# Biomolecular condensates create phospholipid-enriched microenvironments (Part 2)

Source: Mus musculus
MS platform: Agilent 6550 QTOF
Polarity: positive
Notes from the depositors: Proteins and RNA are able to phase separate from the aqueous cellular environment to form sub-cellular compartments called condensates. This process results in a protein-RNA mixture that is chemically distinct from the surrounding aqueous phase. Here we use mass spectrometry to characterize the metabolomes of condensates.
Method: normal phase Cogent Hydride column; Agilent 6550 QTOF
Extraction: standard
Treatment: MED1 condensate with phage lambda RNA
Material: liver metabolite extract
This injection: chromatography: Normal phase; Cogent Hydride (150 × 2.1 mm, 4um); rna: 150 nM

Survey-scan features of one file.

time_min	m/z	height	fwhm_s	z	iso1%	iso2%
6.43	460.1	4.2e4	8	-	-	-
6.51	744.6	1.1e5	9	1	45	-
6.51	173.1	4.7e4	160	-	-	-
6.53	432.3	4.1e4	9	-	-	-
6.55	716.5	1.2e5	9	1	43	-
6.56	718.5	1.3e5	8	1	39	-
6.59	690.5	1.1e5	7	1	43	-
6.70	126.0	1.5e6	11	1	3	4
6.70	668.1	3.9e5	11	1	22	17
6.70	251.0	1.4e5	9	-	-	-
6.70	1085.2	1.0e5	14	1	38	26
6.70	1210.3	7.7e4	12	1	42	-
6.70	793.2	5.0e4	9	-	-	-
6.76	960.2	1.0e5	18	1	34	-
6.79	835.2	1.4e5	22	1	31	-
6.94	143.1	1.6e5	147	-	-	-
7.47	580.2	6.2e4	26	-	-	-
7.55	921.2	1.9e5	10	1	33	-
7.55	317.1	8.2e4	10	-	-	-
7.55	901.2	7.0e4	14	-	-	-
7.55	609.1	5.9e4	10	-	-	-
7.65	189.1	3.3e5	148	-	-	-
7.67	351.2	5.0e4	146	-	-	-
7.70	541.2	3.9e4	6	-	-	-
7.85	247.1	1.1e5	119	-	-	-
7.85	526.3	5.9e4	7	-	-	-
7.87	233.1	6.7e4	104	-	-	-
7.89	502.3	4.3e4	5	-	-	-
7.97	480.3	4.6e4	6	-	-	-
7.99	188.1	5.7e4	8	-	-	-
7.99	205.1	5.3e4	7	-	-	-
8.05	454.3	5.0e4	7	-	-	-
8.07	900.2	1.2e5	20	1	31	-
8.17	859.2	5.3e4	25	-	-	-
8.18	608.1	4.0e4	20	-	-	-
8.22	166.1	5.2e5	8	1	11	-
8.22	120.1	1.5e5	8	-	-	-
8.22	405.0	5.3e4	29	-	-	-
8.32	165.1	4.7e4	7	-	-	-
8.33	182.1	2.7e5	8	1	11	-
8.33	136.1	4.0e4	7	-	-	-
8.35	187.1	2.1e5	172	-	-	-
8.38	574.1	2.8e5	13	1	20	-
8.40	371.1	1.7e5	89	-	-	-
8.50	176.1	3.3e5	12	1	7	-
8.50	190.1	2.0e5	12	-	-	-
8.50	130.1	6.1e4	12	-	-	-
8.51	284.1	1.7e5	11	-	-	-
8.51	102.1	5.5e4	13	-	-	-
8.53	194.1	4.3e5	11	1	8	-
8.53	294.2	2.3e5	19	-	-	-
8.55	666.1	2.0e5	16	1	25	-
8.55	350.1	1.2e5	8	-	-	-
8.55	276.1	4.7e4	25	-	-	-
8.56	321.1	7.5e4	28	-	-	-
8.58	150.1	3.1e5	8	-	-	-
8.58	133.0	5.8e4	8	-	-	-
8.61	132.1	2.0e6	8	1	7	-
8.61	86.1	3.9e5	8	1	7	-
8.65	131.1	8.4e4	60	-	-	-
8.66	187.1	1.6e5	11	-	-	-
8.68	235.1	2.1e5	40	1	10	-
8.70	315.1	4.9e5	37	1	12	-
8.70	331.1	4.3e5	42	1	12	9
8.70	854.6	6.6e4	10	1	54	-
8.78	274.1	1.1e5	10	1	13	-
8.81	832.6	6.0e5	10	1	54	-
8.81	86.1	4.2e5	7	1	7	-
8.81	910.6	7.8e4	11	1	56	-
8.81	912.6	6.9e4	12	1	50	-
8.83	834.6	5.1e5	9	1	48	16
8.83	830.6	2.0e5	11	1	53	-
8.83	178.1	1.1e5	11	-	-	-
8.85	162.1	1.2e5	9	1	9	-
8.85	252.1	4.0e4	7	-	-	-
8.88	810.6	8.3e5	11	1	47	16
8.88	888.6	9.6e4	15	1	52	-
8.89	806.6	3.4e6	9	1	49	-
8.89	884.5	3.5e5	13	1	55	-
8.91	804.6	2.3e5	11	1	52	-
8.96	782.6	3.1e6	10	1	47	-
8.98	780.6	8.4e5	9	1	48	-
8.98	860.5	3.7e5	9	1	51	-
8.98	858.5	1.0e5	9	1	55	-
8.98	778.5	6.8e4	9	1	51	-
8.98	813.6	5.6e4	13	1	30	-
8.99	343.3	4.1e4	7	-	-	-
9.01	309.1	3.7e5	6	1	13	2
9.03	862.6	2.1e5	10	1	47	-
9.04	784.6	1.5e6	10	1	44	-
9.04	864.6	1.7e5	8	1	47	18
9.04	754.5	4.8e4	12	1	47	-
9.06	786.6	1.3e6	9	1	45	14
9.08	772.6	5.1e4	10	1	48	23
9.11	756.6	5.9e5	11	1	45	-
9.11	560.1	1.5e5	21	1	18	5
9.11	834.5	7.3e4	12	1	53	-
9.11	380.1	4.4e4	9	-	-	-
9.13	758.6	5.7e6	10	1	45	28
9.13	264.1	5.2e5	19	1	11	2
9.13	234.1	7.2e4	19	-	-	-
9.14	836.5	6.7e5	11	1	49	-
9.16	190.1	1.3e5	8	1	9	-
9.16	130.1	5.6e4	9	-	-	-
9.16	744.6	4.7e4	9	1	43	-
9.18	280.1	2.1e5	17	1	13	-
9.18	262.1	1.0e5	15	1	13	-
9.18	148.1	8.0e4	8	-	-	-
9.19	732.6	3.3e5	8	1	41	-
9.19	730.5	1.4e5	8	1	43	-
9.19	282.1	6.5e4	16	1	19	-
9.21	810.5	5.9e4	8	1	48	-
9.22	734.6	3.1e5	9	1	40	10
9.22	180.1	1.4e5	8	-	-	-
9.22	812.5	6.0e4	8	1	48	-
9.22	148.1	5.5e4	8	-	-	-
9.24	134.0	2.5e5	9	-	-	-
9.24	88.0	6.5e4	10	-	-	-
9.28	131.1	7.3e4	33	-	-	-
9.28	205.1	5.5e4	12	-	-	-
9.29	72.1	3.6e5	10	1	5	-
9.31	118.1	2.4e6	10	1	5	-
9.31	348.1	1.8e5	6	1	17	-
9.31	368.1	7.8e4	8	-	-	-
9.31	231.1	7.5e4	9	-	-	-
9.34	187.1	1.6e5	25	1	8	-
9.34	59.1	5.3e4	47	-	-	-
9.34	174.1	3.9e4	11	-	-	-
9.36	355.0	1.5e5	9	1	11	-
9.36	357.0	8.1e4	8	1	20	-
9.36	359.0	5.6e4	8	-	-	-
9.36	378.1	4.8e4	9	-	-	-
9.37	251.1	1.8e5	7	1	10	-
9.39	114.1	4.6e5	7	1	5	-
9.42	470.1	1.3e6	10	1	19	7
9.42	321.1	1.1e5	18	1	16	-
9.44	220.1	4.1e5	12	1	10	-
9.44	310.1	2.8e5	13	1	15	-
9.44	292.1	7.4e4	16	-	-	-
9.46	349.0	5.9e5	15	1	15	-
9.46	354.1	1.0e5	7	-	-	-
9.47	351.0	2.3e5	15	1	16	16
9.47	697.0	5.8e4	13	1	40	-
9.47	699.0	4.6e4	13	1	36	-
9.49	261.1	9.7e4	8	-	-	-
9.51	306.1	5.4e4	9	-	-	-
9.54	371.1	1.7e5	18	1	17	-
9.56	293.1	1.4e7	31	1	12	2
9.56	89.1	6.2e4	33	-	-	-
9.56	178.1	4.2e4	14	-	-	-
9.57	235.1	1.5e5	31	1	12	-
9.57	224.1	4.6e4	83	-	-	-
9.59	366.1	8.1e4	6	-	-	-
9.59	176.1	7.3e4	31	-	-	-
9.61	159.1	4.5e4	12	-	-	-
9.64	120.1	1.2e6	6	1	5	-
9.64	102.1	1.6e5	7	-	-	-
9.64	74.1	7.5e4	7	-	-	-
9.66	134.1	4.1e4	9	-	-	-
9.72	307.1	2.3e7	22	-	-	-
9.72	385.1	2.4e5	20	1	18	-
9.72	174.1	1.6e5	18	-	-	-
9.74	261.1	7.6e4	19	-	-	-
9.76	365.2	5.6e4	9	-	-	-
9.77	291.1	2.2e5	16	-	-	-
9.79	345.1	7.1e5	11	1	13	8
9.79	322.1	4.6e4	6	-	-	-
9.80	308.1	7.8e6	9	1	12	4
9.80	329.1	1.3e6	14	1	12	-
9.80	615.2	2.2e5	8	1	26	-
9.80	179.0	4.0e4	7	-	-	-
9.84	407.1	7.5e4	7	-	-	-
9.87	210.1	1.9e5	8	-	-	-
9.89	263.1	1.3e5	9	-	-	-
9.89	118.1	6.0e4	19	-	-	-
9.90	259.1	4.1e4	5	-	-	-
9.94	130.1	2.7e5	8	-	-	-
9.94	132.1	1.9e5	15	-	-	-
9.94	205.1	1.8e5	9	-	-	-
9.95	148.1	1.9e6	7	1	5	-
9.95	315.1	3.1e5	9	1	12	-
9.95	331.1	2.5e5	9	1	13	9
9.95	84.0	1.1e5	7	-	-	-
9.95	102.1	6.5e4	8	-	-	-
9.97	293.1	9.1e6	8	-	-	-
9.97	295.1	1.7e5	8	-	-	-
9.97	371.1	6.4e4	8	-	-	-
9.99	306.1	4.3e4	8	-	-	-
10.00	249.1	3.9e5	11	1	12	-
10.00	176.1	7.3e4	6	-	-	-
10.04	290.3	1.5e5	8	1	19	-
10.04	203.1	8.5e4	9	-	-	-
10.05	314.1	4.2e5	14	-	-	-
10.05	330.1	2.4e5	14	-	-	-
10.07	370.1	1.2e5	13	-	-	-
10.09	292.1	2.1e7	14	-	-	-
10.10	349.1	5.6e5	5	1	6	5
10.10	159.1	9.9e4	15	-	-	-
10.10	246.1	8.9e4	12	-	-	-
10.10	186.1	7.5e4	12	-	-	-
10.12	188.1	2.2e5	12	-	-	-
10.13	703.6	3.4e5	10	1	45	12
10.13	350.1	8.4e4	10	1	36	-
10.17	90.1	6.2e5	8	1	4	-
10.17	217.1	4.3e5	7	1	10	-
10.17	44.0	2.0e5	7	-	-	-
10.17	234.1	1.5e5	12	-	-	-
10.17	636.1	1.0e5	7	-	-	-
10.19	345.0	8.4e4	7	1	21	29
10.19	345.1	4.5e4	8	1	39	-
10.20	346.0	2.2e5	7	1	11	-
10.20	637.1	1.4e5	8	-	-	-
10.20	252.1	4.4e4	9	-	-	-
10.23	638.1	1.5e5	8	1	24	-
10.23	118.1	5.4e4	13	-	-	-
10.27	331.1	1.1e5	14	-	-	-
10.28	127.1	4.3e5	7	1	6	-
10.30	371.1	1.3e5	32	-	-	-
10.32	568.3	2.8e5	8	1	33	14
10.32	143.1	7.8e4	33	-	-	-
10.37	544.3	3.8e5	8	1	32	-
10.37	247.1	1.2e5	24	-	-	-
10.42	607.2	6.4e5	7	1	37	21
10.42	315.1	2.7e5	6	1	23	-
10.42	899.2	7.1e4	6	-	-	-
10.47	147.1	5.4e5	10	1	6	-
10.47	130.0	2.3e5	10	-	-	-
10.55	520.3	7.6e5	8	1	29	-
10.55	454.4	7.1e4	8	-	-	-
10.55	233.1	5.8e4	33	-	-	-
10.56	664.1	4.5e5	8	1	26	-
10.56	189.1	2.0e5	38	-	-	-
10.56	448.3	9.8e4	7	1	28	-
10.56	332.6	9.3e4	8	-	-	-
10.56	598.3	6.5e4	7	-	-	-
10.58	568.3	1.5e6	8	1	31	9
10.58	187.1	8.2e4	17	-	-	-
10.58	452.4	6.3e4	7	-	-	-
10.60	646.3	1.2e5	7	1	38	-
10.60	574.3	1.2e5	8	1	32	-
10.60	450.4	4.2e4	7	-	-	-
10.62	162.1	5.5e4	9	-	-	-
10.63	217.1	4.2e4	9	-	-	-
10.65	544.3	1.7e6	9	1	30	18
10.65	426.4	6.2e5	8	1	28	22
10.65	622.3	1.9e5	7	-	-	-
10.65	180.1	7.3e4	6	-	-	-
10.66	524.4	3.9e6	9	1	25	5
10.66	602.3	3.9e5	7	1	34	10
10.68	235.1	1.2e5	18	-	-	-
10.68	198.1	7.9e4	6	-	-	-
10.70	424.3	2.6e5	8	1	26	-
10.70	600.3	1.1e5	7	1	31	-
10.71	522.4	1.7e6	8	1	27	-
10.71	542.3	2.0e5	9	1	32	-
10.71	430.4	4.6e4	7	-	-	-
10.73	230.1	4.1e5	8	1	12	-
10.73	400.3	2.7e5	8	1	27	-
10.73	234.1	2.2e5	8	-	-	-
10.75	510.4	1.0e5	8	-	-	-
10.76	398.3	9.2e4	8	-	-	-
10.78	520.3	1.8e6	8	1	27	-
10.83	496.3	3.9e6	9	1	25	4
10.90	116.1	1.0e5	9	-	-	-
10.90	494.3	5.4e4	8	-	-	-
10.90	624.1	4.4e4	12	-	-	-
10.93	274.3	7.2e4	7	-	-	-
11.03	293.2	1.9e6	15	-	-	-
11.03	160.1	4.6e5	40	1	7	-
11.06	293.1	2.4e7	83	1	22	4
11.11	915.2	1.8e5	6	1	35	-
11.13	623.1	3.3e5	8	1	24	-
11.13	331.0	1.4e5	32	-	-	-
11.14	857.2	8.7e4	6	-	-	-
11.16	235.1	7.7e6	8	1	8	1
11.16	217.1	5.4e4	11	-	-	-
11.16	185.2	4.6e4	7	-	-	-
11.19	316.2	4.3e4	5	-	-	-
11.21	173.0	4.6e4	6	-	-	-
11.23	132.1	1.7e6	8	1	5	-
11.24	139.1	1.1e5	11	-	-	-
11.28	171.1	6.5e4	12	-	-	-
11.28	141.1	5.2e4	6	-	-	-
11.29	348.1	9.3e5	9	1	13	-
11.29	235.2	5.6e5	10	1	17	-
11.29	254.2	6.9e4	10	-	-	-
11.34	104.1	3.6e5	9	-	-	-
11.34	189.1	2.0e5	25	-	-	-
11.36	307.1	2.2e6	23	1	12	2
11.36	292.1	2.7e5	28	-	-	-
11.36	233.1	5.1e4	26	-	-	-
11.38	240.2	8.2e4	9	-	-	-
11.41	143.1	7.3e4	23	-	-	-
11.43	249.1	1.0e6	8	1	11	-
11.44	125.1	1.5e5	8	-	-	-
11.44	125.1	7.9e4	8	-	-	-
11.46	187.1	5.3e6	10	1	7	-
11.46	210.1	2.8e5	8	1	10	-
11.46	157.1	6.0e4	12	-	-	-
11.46	127.1	5.9e4	8	-	-	-
11.47	122.1	4.7e5	9	1	6	-
11.47	226.2	3.2e5	8	1	16	-
11.49	239.2	6.1e4	8	-	-	-
11.51	201.1	5.0e4	14	-	-	-
11.54	613.2	6.5e5	10	1	26	12
11.54	143.1	4.2e5	8	1	8	-
11.54	307.6	4.0e4	9	-	-	-
11.56	288.2	2.5e5	7	1	18	-
11.56	111.1	2.1e5	9	-	-	-
11.56	212.2	1.5e5	7	1	15	-
11.57	124.1	6.0e5	7	-	-	-
11.59	102.1	2.4e5	8	-	-	-
11.59	138.1	2.1e5	8	-	-	-
11.59	365.2	7.4e4	7	-	-	-
11.61	190.2	7.7e4	6	-	-	-
11.61	97.1	7.1e4	9	-	-	-
11.61	139.1	5.2e4	7	-	-	-
11.62	428.0	1.1e5	10	-	-	-
11.62	367.1	7.1e4	5	-	-	-
11.62	720.1	4.2e4	6	-	-	-
11.66	216.1	6.3e4	8	-	-	-
11.69	315.1	4.7e5	12	1	12	-
11.69	122.1	1.0e5	6	-	-	-
11.69	486.1	4.2e4	8	-	-	-
11.71	351.2	1.1e6	106	1	15	2
11.71	177.1	6.4e4	8	-	-	-
11.71	629.2	4.8e4	9	-	-	-
11.72	118.1	1.6e7	16	1	5	-
11.72	176.1	2.7e6	14	1	8	1
11.82	337.9	5.1e4	9	-	-	-
11.89	191.1	1.0e5	8	-	-	-
11.92	115.1	3.9e4	9	-	-	-
11.96	59.1	2.3e5	124	-	-	-
11.96	367.1	2.1e5	77	1	8	-
11.99	277.1	8.7e4	8	-	-	-
11.99	294.2	8.0e4	5	-	-	-
12.01	205.1	5.5e4	7	-	-	-
12.05	158.1	5.6e5	11	1	9	-
12.05	146.1	7.6e4	9	-	-	-
12.05	216.2	4.9e4	10	-	-	-
12.09	202.2	1.6e5	10	1	10	-
12.09	156.1	1.2e5	9	-	-	-
12.10	144.1	1.6e6	10	1	7	-
12.12	260.2	8.0e5	9	1	16	-
12.12	138.1	1.6e5	10	1	10	-
12.24	191.1	2.6e5	8	1	9	-
12.27	143.1	7.4e4	13	-	-	-
12.50	365.2	1.0e5	105	1	18	-
12.57	177.1	1.5e6	9	1	6	-
12.60	246.2	2.8e5	14	1	8	-
12.60	173.1	1.1e5	63	-	-	-
12.62	247.2	1.3e5	20	1	15	-
12.68	205.1	1.9e5	9	1	10	-
12.78	186.1	1.4e5	11	-	-	-
12.88	248.1	9.6e4	8	-	-	-
13.13	232.2	3.1e6	10	1	11	1
13.13	129.1	1.0e6	15	1	6	-
13.15	276.2	7.2e4	10	-	-	-
13.46	489.1	7.5e4	10	-	-	-
13.68	224.1	5.3e5	22	1	14	-
13.72	306.2	1.4e5	9	-	-	-
13.77	261.1	4.2e5	8	1	16	-
13.77	262.1	1.0e5	8	-	-	-
13.81	218.1	7.5e5	10	1	11	-
13.84	194.1	4.7e4	18	-	-	-
13.86	290.2	7.5e4	9	-	-	-
13.87	276.1	1.9e5	9	1	14	-
13.97	118.1	5.4e5	13	1	6	-
13.97	276.2	5.9e4	11	-	-	-
13.97	100.1	4.8e4	10	-	-	-
14.12	262.2	5.1e4	10	-	-	-
14.32	248.2	8.2e5	10	1	12	-
14.32	371.1	1.5e5	273	1	17	-
14.34	249.1	4.2e4	272	-	-	-
14.50	204.1	5.7e6	11	1	9	1
14.68	141.1	2.1e5	16	-	-	-
14.75	247.1	1.3e5	295	-	-	-
14.77	190.1	4.3e4	213	-	-	-
14.78	187.1	1.7e5	276	-	-	-
14.82	131.1	6.4e4	105	-	-	-
14.92	189.1	4.7e5	214	-	-	-
15.16	162.1	7.7e6	12	1	6	1
15.28	147.1	6.5e4	18	-	-	-
15.35	258.1	4.2e6	11	1	8	1
15.35	336.1	4.9e5	12	1	13	5
15.35	362.1	1.1e5	11	-	-	-
16.52	308.1	6.4e5	325	-	-	-
16.65	307.1	5.7e6	320	-	-	-
16.73	235.1	4.7e5	279	1	10	-
17.02	296.1	6.2e4	325	-	-	-
17.18	295.1	5.7e5	333	-	-	-
17.20	292.1	4.8e5	367	-	-	-
17.30	309.1	1.2e5	307	-	-	-
17.41	294.1	3.6e6	328	-	-	-
17.43	160.1	3.0e5	330	-	-	-
17.43	132.1	1.2e5	328	-	-	-
17.60	930.2	4.6e4	59	-	-	-
17.83	346.0	2.7e5	47	-	-	-
17.83	638.1	6.1e4	54	-	-	-
18.24	146.1	1.0e5	16	-	-	-
